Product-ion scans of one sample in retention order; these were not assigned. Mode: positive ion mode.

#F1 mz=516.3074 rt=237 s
strong (>30%): 89.0592 109.1000 126.0209 135.1156 175.1462 193.1570 211.1678 337.2487 462.2623 463.2674
medium (5-30%): 127.0383 133.0866 159.1165 161.1312 227.1415 305.1331 319.2388 338.2565

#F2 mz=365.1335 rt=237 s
strong (>30%): 363.1736 363.2123 365.1346
medium (5-30%): 93.0722 105.0352 131.0844 133.1022 149.0602 149.0927 153.0901 167.0700 207.1002 233.0688 243.0933 251.0800 277.0906 299.0763 349.1933

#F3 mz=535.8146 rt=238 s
strong (>30%): 89.0598 133.0853 148.0031 177.1112 337.1024
medium (5-30%): 102.0678 124.0796 126.0210 144.0767 335.1833 336.2408 337.2499 347.1673 353.2386 462.2656 463.2637 484.2464 533.2861

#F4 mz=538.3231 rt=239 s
strong (>30%): 89.0597 133.0846 337.1018
medium (5-30%): 73.0290 80.0545 87.0451 102.0678 111.0750 119.0861 124.0796 146.0944 148.0031 177.1093 325.1213 442.2369 484.2469 535.2801 536.2747

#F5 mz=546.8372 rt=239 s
strong (>30%): 337.1019
medium (5-30%): 89.0599 133.0849 177.1103 233.0775 338.1062 545.2809
weak (<5%): 80.0544 87.0453 102.0677 124.0799 155.0992 221.1373 234.0821 335.2321 339.1063 460.2480 478.2582

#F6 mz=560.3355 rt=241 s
strong (>30%): 89.0594 133.0850 337.1019
medium (5-30%): 73.0264 87.0445 102.0671 124.0817 134.0876 135.0775 149.0588 177.1105 222.0569 249.1441 263.1794 337.2509 338.1022 527.2515 545.2592

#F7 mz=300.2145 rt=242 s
strong (>30%): 85.0284 149.0586
medium (5-30%): 84.0811 93.0691 95.0860 105.0331 105.0686 107.0851 109.0641 121.0998 133.1001 139.1107 144.1026 145.0995 147.1151 150.0641 241.1437 300.2115

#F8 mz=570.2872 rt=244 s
strong (>30%): 156.0795 384.1878 567.3300
medium (5-30%): 157.0821 183.0907 239.1143 342.1789 365.1331 371.2566 385.1916 469.1488 487.1618 568.3307 570.2880
weak (<5%): 158.0959 291.0893 337.1043 398.1268

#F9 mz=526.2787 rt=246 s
strong (>30%): 297.2188 428.3128 429.3157 526.2784
medium (5-30%): 157.1002 159.1168 253.1921 255.2085 271.2048 279.2088 283.2376 295.2025 313.2139 315.2286 331.2213 351.1571 382.3077 446.3225

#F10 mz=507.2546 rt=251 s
strong (>30%): 295.2029 299.2357 309.0864 313.2133 331.2245 333.2360
medium (5-30%): 97.0637 109.0641 120.0797 137.0585 141.0180 233.1614 269.1870 271.2038 281.2227 314.2147 332.2277 507.2533

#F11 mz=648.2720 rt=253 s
strong (>30%): 337.1013 394.1729 648.2722
medium (5-30%): 149.0591 156.0755 227.1122 309.0847 338.1062 395.1728 422.1659 554.2440 576.2872 620.2794
weak (<5%): 110.0703 376.1601 549.2422 577.2341 621.2773

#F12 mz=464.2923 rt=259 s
strong (>30%): 209.1311
medium (5-30%): 126.0207 133.0998 157.0998 158.0786 199.1437 210.1348 211.1433 227.1398 241.1544 315.2080 333.2183 334.2233 335.2334 351.2292 352.2284 410.2617 426.2612

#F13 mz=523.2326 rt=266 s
strong (>30%): 425.2650 426.2690 523.2330
medium (5-30%): 443.2768 444.2776
weak (<5%): 109.1027 127.0387 133.1005 159.1148 169.0472 170.0535 171.0632 253.1951 355.2647 425.1837 427.2715 445.2799 521.3085

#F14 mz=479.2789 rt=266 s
strong (>30%): 133.1005 163.0740 253.1943 255.2083 283.2405 381.3144 479.2791
medium (5-30%): 81.0701 105.0325 109.1000 135.1165 145.0992 147.1155 157.0992 159.1158 239.1274 351.1577 380.3280

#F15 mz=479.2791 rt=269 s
strong (>30%): 109.1009 145.1008 163.0737 253.1910 255.2094 283.2412 479.2766
medium (5-30%): 95.0861 133.1008 147.1157 159.1157 161.1318 173.1311 187.1463 284.2416 351.1654 381.3122 477.2440

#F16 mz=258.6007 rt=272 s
strong (>30%): 105.0329 163.0744 197.0107 215.0209
medium (5-30%): 106.0361 160.9896 179.0006
weak (<5%): 77.0383 95.0479 151.0269 164.0771 193.0160 198.0130 209.0672 211.0267 216.0234 229.0362 233.0305

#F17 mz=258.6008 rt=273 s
strong (>30%): 105.0327 163.0738 197.0097 215.0206
medium (5-30%): 106.0356 160.9900 164.0764 179.0001
weak (<5%): 77.0387 95.0488 191.0570 193.0152 198.0148 209.0666 211.0261 216.0239 229.0356 233.0301

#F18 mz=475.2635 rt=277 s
strong (>30%): 163.0738 239.1251
medium (5-30%): 105.0325 117.0899 164.0770 281.2231 299.2341
weak (<5%): 106.0355 123.0430 240.1286 255.2077 282.2277 300.2372

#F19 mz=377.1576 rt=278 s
strong (>30%): 197.0098 215.0199 258.0988 295.0818
medium (5-30%): 105.0329 145.0698 149.0586 160.9904 163.0741 178.9998 191.0578 197.0809 206.0859 209.0669 259.1009 277.0701 296.0858 313.0927

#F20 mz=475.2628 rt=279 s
strong (>30%): 163.0737 239.1251
medium (5-30%): 105.0324 117.0900 164.0772 281.2242 299.2338
weak (<5%): 106.0365 123.0432 133.0993 159.1150 189.1267 240.1281 253.1921 261.1066 262.1104 282.2271 300.2355

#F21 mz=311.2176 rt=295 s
strong (>30%): 105.0334 149.0582
medium (5-30%): 91.0518 95.0491 95.0843 105.0684 109.0625 111.0431 121.1011 123.0794 131.0854 145.0990 149.0933 151.1109 163.1097 193.1202 275.1970 293.2067

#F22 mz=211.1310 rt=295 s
strong (>30%): 105.0329 149.0582
medium (5-30%): 77.0388 95.0485 106.0359
weak (<5%): 81.0328 81.0704 91.0547 95.0854 99.0447 105.0675 109.0634 119.0840 131.0857 142.0793 150.0630 201.0806

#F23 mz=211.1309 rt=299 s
strong (>30%): 105.0327 149.0579
medium (5-30%): 77.0376 95.0488 106.0352
weak (<5%): 79.0524 81.0333 81.0711 83.0489 91.0535 93.0685 95.0821 105.0696 119.0850 121.0990 147.1157 150.0617 157.0980

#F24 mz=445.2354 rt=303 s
strong (>30%): 149.0584 275.1075 445.2360
medium (5-30%): 105.0319 125.0932 145.0999 150.0617 217.1031 227.1257 233.0784 245.1354 259.1509 276.1084 333.0935 429.2935
weak (<5%): 241.1415 387.2335 427.2295

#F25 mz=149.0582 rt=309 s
strong (>30%): 77.0388 95.0481 105.0348
medium (5-30%): 106.0363 149.0578
weak (<5%): 78.0431

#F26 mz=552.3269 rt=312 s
strong (>30%): 395.2905 516.3080 517.3082 534.3184
medium (5-30%): 147.1158 159.1132 201.1616 215.1763 255.2086 377.2818 396.2931 498.2964 499.2874 518.3057 535.3226 549.2968 549.3677 552.3259

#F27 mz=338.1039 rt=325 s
strong (>30%): 85.0275 105.0320 335.2128 336.2185 338.1023
medium (5-30%): 95.0484 109.1008 119.0847 133.1013 135.1155 147.1159 149.0909 151.1103 161.0926 163.0736 296.2561

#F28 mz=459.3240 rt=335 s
strong (>30%): 459.3231
medium (5-30%): 457.3062
weak (<5%): 81.0705 93.0716 95.0844 109.1010 119.0840 135.0828 135.1183 147.1136 149.0965 185.1324 189.0873 261.1072 263.0855 280.2578 285.0620 369.1899

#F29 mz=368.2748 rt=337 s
strong (>30%): 85.0277 368.2747
medium (5-30%): 81.0690 95.0849 109.0998 123.1152 133.0988 144.0992 163.1468 189.1624
weak (<5%): 86.0297 93.0703 107.0844 119.0839 123.0799 147.1162 207.1699 309.2038

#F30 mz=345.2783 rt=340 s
strong (>30%): 85.0277
medium (5-30%): 105.0325 133.0268 144.1006 149.0579 163.0740 183.1730 285.2028 345.2798
weak (<5%): 86.0313 106.0359 109.0994 145.1025 162.1086 164.0775 177.0513 201.1807 286.2071

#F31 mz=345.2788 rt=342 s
strong (>30%): 85.0278 105.0321 163.0734
medium (5-30%): 133.0261 144.0997 147.1163 149.0582 183.1711 285.2025 345.2793
weak (<5%): 86.0313 95.0848 106.0376 109.0996 164.0755 165.1250 229.1417 286.2076

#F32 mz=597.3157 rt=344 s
strong (>30%): 597.3166
medium (5-30%): 211.0919 227.1260 409.2144 437.2082 595.3379
weak (<5%): 123.0796 125.0950 133.0837 171.1025 189.1108 261.1061 337.0997 351.1664 387.2321 410.2177 414.3328 594.3289

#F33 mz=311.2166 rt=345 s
strong (>30%): 105.0321 149.0581
medium (5-30%): 81.0699 91.0528 93.0686 95.0843 107.0840 119.0854 121.0992 123.0781 133.0988 137.0950 147.1161 149.0934 159.1137 165.1255 277.2128 309.2027

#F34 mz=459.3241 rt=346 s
strong (>30%): 457.3072 459.3218
medium (5-30%): 119.0839 121.0993 135.0789 282.2749 457.2573
weak (<5%): 81.0696 107.0835 109.1005 131.0842 133.0913 135.1142 153.0915 189.1190 201.1620 233.0737 247.0887

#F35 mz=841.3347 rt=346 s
strong (>30%): 781.3148 841.3359
medium (5-30%): 119.0847 339.1920 415.2062 661.2731 721.2945 722.2973 782.3206
weak (<5%): 279.1725 399.2082 437.1865 481.2114 601.2508 662.2806 723.3047 781.2106 783.3328

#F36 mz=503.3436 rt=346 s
strong (>30%): 501.3309 503.3481
medium (5-30%): 119.0840 149.0587 259.1249 261.1053 317.1685 501.2766
weak (<5%): 105.0299 121.0994 135.1135 147.0784 149.0913 155.1034 233.0767 262.1066 265.1369 303.1527

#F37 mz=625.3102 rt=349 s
strong (>30%): 622.0206
medium (5-30%): 437.2088 539.9983 623.0231 625.3115
weak (<5%): 211.0925 331.9486 393.9648 413.9710 415.9665 438.2106 455.9790 475.9865 477.9827 541.0021 558.0082

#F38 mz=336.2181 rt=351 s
strong (>30%): 149.0540 294.2408 336.2200
medium (5-30%): 95.0481 95.0881 105.0331 109.0985 119.0867 163.0727 165.1240 197.0079 215.0194 229.0705 259.1651 273.0977 276.2292 295.2427 334.2005

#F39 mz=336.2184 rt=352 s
strong (>30%): 91.0518 95.0476 105.0333 107.0842 121.0630 135.1156 149.0585 150.0612 163.0706 167.1034 180.1376 215.0226 294.2402 336.2182
medium (5-30%): 93.0712 130.9976 185.0429 195.0953

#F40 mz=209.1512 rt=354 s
strong (>30%): 105.0325 149.0590
medium (5-30%): 77.0382 95.0491 179.1025 194.1296 209.1519
weak (<5%): 107.0828 121.0998 133.0994 135.0782 193.1209

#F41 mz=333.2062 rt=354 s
strong (>30%): 149.0581
medium (5-30%): 105.0329 150.0613 247.0821
weak (<5%): 93.0698 95.0479 95.0846 106.0366 107.0829 133.1002 197.0108 215.0215 229.0723 251.0942 273.1017 277.2092 285.0941 287.1160

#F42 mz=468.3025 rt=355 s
strong (>30%): 184.0711
medium (5-30%): 86.0958 104.1058 124.9982 185.0727 285.2384 468.3023
weak (<5%): 105.0678 105.1097 109.1001 147.1154 163.0172 163.0721 233.0781 258.1053 261.1071 286.2429 450.2908

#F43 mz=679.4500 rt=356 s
strong (>30%): 365.1317 367.2050 679.4515
medium (5-30%): 335.2162 337.1003 338.1056 365.2266 366.1343 368.2093 677.4337
weak (<5%): 333.1979 336.2189 363.1143 363.1746 363.2117 365.1874 367.1455 369.1888

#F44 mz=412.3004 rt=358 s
strong (>30%): 121.1000 191.1774 412.3006
medium (5-30%): 79.0551 81.0694 85.0279 93.0695 95.0826 105.0342 107.0837 109.1006 123.1136 125.0964 133.0629 135.1162 144.1015 149.1328 209.1858

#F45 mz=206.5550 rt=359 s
strong (>30%): 105.0328 160.9898 178.9986 197.0097
medium (5-30%): 77.0393 95.0487 106.0356 106.0503 116.9970 149.0588 150.9814 198.0148

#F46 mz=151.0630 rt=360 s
strong (>30%): 95.0482 105.0339
medium (5-30%): 77.0383 106.0371 149.0580
weak (<5%): 78.0417 96.0518

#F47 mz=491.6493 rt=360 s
strong (>30%): 105.0324 149.0578 334.0924
medium (5-30%): 150.0613 197.0098 215.0202 267.0509 285.0612 335.0953 371.0757 389.0856 475.1005 476.1039
weak (<5%): 106.0359 178.9994 273.0746 345.0607 372.0790

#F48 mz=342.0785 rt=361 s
strong (>30%): 105.0326 149.0582
medium (5-30%): 95.0478 106.0358 150.0607 150.9820 163.0734 168.9927 195.0073 212.9810 230.9916 238.9977 265.0093 283.0235
weak (<5%): 77.0375 176.9983 194.9711 257.0052

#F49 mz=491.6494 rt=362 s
strong (>30%): 105.0324 149.0579 334.0923 475.1002
medium (5-30%): 150.0613 197.0095 215.0201 267.0504 285.0607 335.0949 371.0753 389.0850 476.1038
weak (<5%): 106.0355 178.9995 273.0740 345.0603 372.0781

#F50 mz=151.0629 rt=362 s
strong (>30%): 95.0481 105.0342
medium (5-30%): 77.0382 106.0371 149.0580
weak (<5%): 78.0418 96.0515

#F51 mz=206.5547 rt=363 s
strong (>30%): 95.0487 105.0326 178.9989 197.0107
medium (5-30%): 77.0384 106.0345 117.0046 150.9822 160.9900 199.0392

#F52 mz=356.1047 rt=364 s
strong (>30%): 105.0321 149.0579
medium (5-30%): 197.0098 215.0199
weak (<5%): 95.0471 106.0336 109.1008 150.0610 160.9892 163.0277 178.9992 209.1514 267.0493 285.0603 291.2266 293.0652 311.0755 319.2186

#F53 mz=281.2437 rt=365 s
strong (>30%): 81.0694 83.0856 93.0686 95.0848 105.0690 107.0845 109.0993 119.0843 133.1000 147.1149
medium (5-30%): 67.0553 79.0537 97.1005 105.0346 121.0987 123.1145 135.1148 161.1294

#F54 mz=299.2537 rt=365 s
strong (>30%): 81.0691 95.0846 109.0999 133.0992
medium (5-30%): 71.0846 83.0835 91.0535 97.0987 107.0843 119.0847 121.0990 123.1147 135.1151 137.1310 141.1273 147.1153 155.1412 161.1304

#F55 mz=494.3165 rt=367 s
strong (>30%): 184.0706 334.0915
medium (5-30%): 104.1058 105.0321 124.9980 149.0578 185.0736 215.0207 285.0604 371.0742 475.1013 491.2884 494.3167
weak (<5%): 86.0951 258.1055 311.2551 389.0873 476.3045

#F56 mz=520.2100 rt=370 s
strong (>30%): 149.0577
medium (5-30%): 105.0326 150.0614 193.0829
weak (<5%): 99.0430 106.0357 184.0702 275.1198 333.0899 337.1225 338.1263 403.1290 517.3127

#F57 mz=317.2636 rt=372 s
strong (>30%): 105.0322 149.0577
medium (5-30%): 81.0696 95.0840 107.0847 109.0997 133.0990 150.0613
weak (<5%): 83.0850 97.0996 119.0839 121.0993 123.1148 135.1150 141.1252 147.1147 155.1414 161.1300

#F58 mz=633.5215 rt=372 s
strong (>30%): 263.2332 279.2282 281.2433 299.2540
medium (5-30%): 97.1000 109.0997 111.1156 123.1146 127.1100 141.1256 149.0574 155.1412 179.1412 245.2228 253.2490 282.2475 297.2379 300.2578

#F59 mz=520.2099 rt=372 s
strong (>30%): 149.0577
medium (5-30%): 105.0322 150.0618 184.0713 193.0838
weak (<5%): 99.0440 135.1140 163.0740 261.1042 275.1184 293.0972 333.1970 337.1252 355.2077 517.2675 517.3077 517.3609 518.3044

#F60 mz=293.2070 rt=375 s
strong (>30%): 293.2065
medium (5-30%): 95.0476 151.1094 165.1251
weak (<5%): 81.0686 93.0693 95.0855 105.0677 107.0469 107.0841 109.0996 119.0848 121.0633 149.0943 164.1168 179.1405 236.1374 237.1470

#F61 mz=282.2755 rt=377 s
strong (>30%): 264.2653 282.2747
medium (5-30%): 81.0680 82.0637 83.0870 95.0853 105.0417 109.1010 133.0995 135.1154 147.1149 149.0561 149.1313 156.9774 197.0067 215.0187 229.0698 252.2639

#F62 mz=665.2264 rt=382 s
strong (>30%): 337.1003 351.1153
medium (5-30%): 338.1032 352.1182
weak (<5%): 333.2005 335.1222 335.2169 337.2289 339.1001 353.1228 353.1954 371.2044 663.3604 663.4164

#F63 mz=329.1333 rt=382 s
strong (>30%): 119.0478 149.0580 163.0728
medium (5-30%): 105.0323 150.0625 164.0758
weak (<5%): 91.0532 95.0828 106.0368 109.0636 120.0503 129.0665 135.1154 145.0995 179.0006 295.2196 311.1891 327.2478

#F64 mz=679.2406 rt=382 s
strong (>30%): 337.1008 351.1150 365.1307
medium (5-30%): 338.1040 352.1202 366.1334 677.3820 677.4384
weak (<5%): 184.0728 243.0953 333.2024 335.1221 353.1235 363.2427 365.1864 365.2230 367.1374 677.3492

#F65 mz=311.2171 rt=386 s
strong (>30%): 105.0322 149.0578 165.0891 193.1198
medium (5-30%): 123.0429 125.0953 133.0990 151.1095 166.0925 179.1042 194.1227 263.1958
weak (<5%): 93.0677 105.0685 109.0998 180.1075 247.2036 291.1905

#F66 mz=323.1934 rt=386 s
strong (>30%): 136.9981
medium (5-30%): 109.0038 155.0082
weak (<5%): 98.9816 138.0010 211.0695

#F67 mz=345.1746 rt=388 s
strong (>30%): 105.0321 163.0727 345.1754
medium (5-30%): 106.0354 109.0992 164.0781 215.0423 233.0511 289.1151
weak (<5%): 95.0848 135.1138 147.1117 161.1329 290.1170

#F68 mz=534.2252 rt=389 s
strong (>30%): 149.0573
medium (5-30%): 105.0317 150.0604 193.0831 461.1790 531.3542
weak (<5%): 113.0574 125.0941 151.0640 233.0763 261.1088 295.2335 351.1418 369.1877 443.1724 513.3069 531.2899 532.3509

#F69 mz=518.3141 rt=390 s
strong (>30%): 104.1053 459.2423
medium (5-30%): 146.9797 149.0575 184.0706 313.2687 314.2748 460.2440 478.3226 515.3032 518.3130
weak (<5%): 86.0942 105.1081 109.0987 240.0980 415.2115 461.2433 515.3511

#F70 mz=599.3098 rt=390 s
strong (>30%): 339.2846
medium (5-30%): 155.0090 265.2489 340.2882
weak (<5%): 81.0690 83.0859 95.0835 98.9825 109.0983 121.0989 135.1170 173.0195 247.2386 261.0326 317.0576 335.0696 341.2938 365.1320

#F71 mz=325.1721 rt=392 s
strong (>30%): 98.9824 138.9774 156.9879
medium (5-30%): 93.0680 95.0854 105.0320 105.0697 109.1017 110.9829 128.9924 131.0837 136.9970 197.0091 213.0493 215.0212 217.0672 247.0804
weak (<5%): 121.1008

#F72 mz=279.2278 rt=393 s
strong (>30%): 67.0545 81.0693 95.0843 109.0998
medium (5-30%): 79.0538 93.0699 96.0881 105.0687 107.0836 119.0823 121.0999 123.1152 131.0837 135.1146 145.0981 149.1307 159.1147 173.1287

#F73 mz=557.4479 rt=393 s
strong (>30%): 557.4479
medium (5-30%): 119.0836 131.0847 145.0998 161.1299 175.1466 279.2260 317.2430 521.4295 539.4367
weak (<5%): 95.0846 105.0682 109.1004 123.1151 187.1455 303.2271 387.3204 540.4476

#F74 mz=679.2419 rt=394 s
strong (>30%): 337.0998 365.1310
medium (5-30%): 335.1854 338.1028 353.1940 366.1335
weak (<5%): 317.1727 333.1991 334.2004 336.1879 337.1939 337.2296 339.1057 354.2006 367.1376 659.3147 660.3193 677.3253

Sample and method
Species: Homo sapiens
Mass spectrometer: maXis
Preparation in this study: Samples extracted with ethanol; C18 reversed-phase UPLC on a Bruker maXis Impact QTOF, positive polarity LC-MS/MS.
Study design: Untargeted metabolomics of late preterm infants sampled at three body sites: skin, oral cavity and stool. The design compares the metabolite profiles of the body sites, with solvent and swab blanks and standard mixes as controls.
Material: feces
Method: C18 RP-UPLC maXis Impact positive mode
Clinical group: healthy late preterm infant
Tags: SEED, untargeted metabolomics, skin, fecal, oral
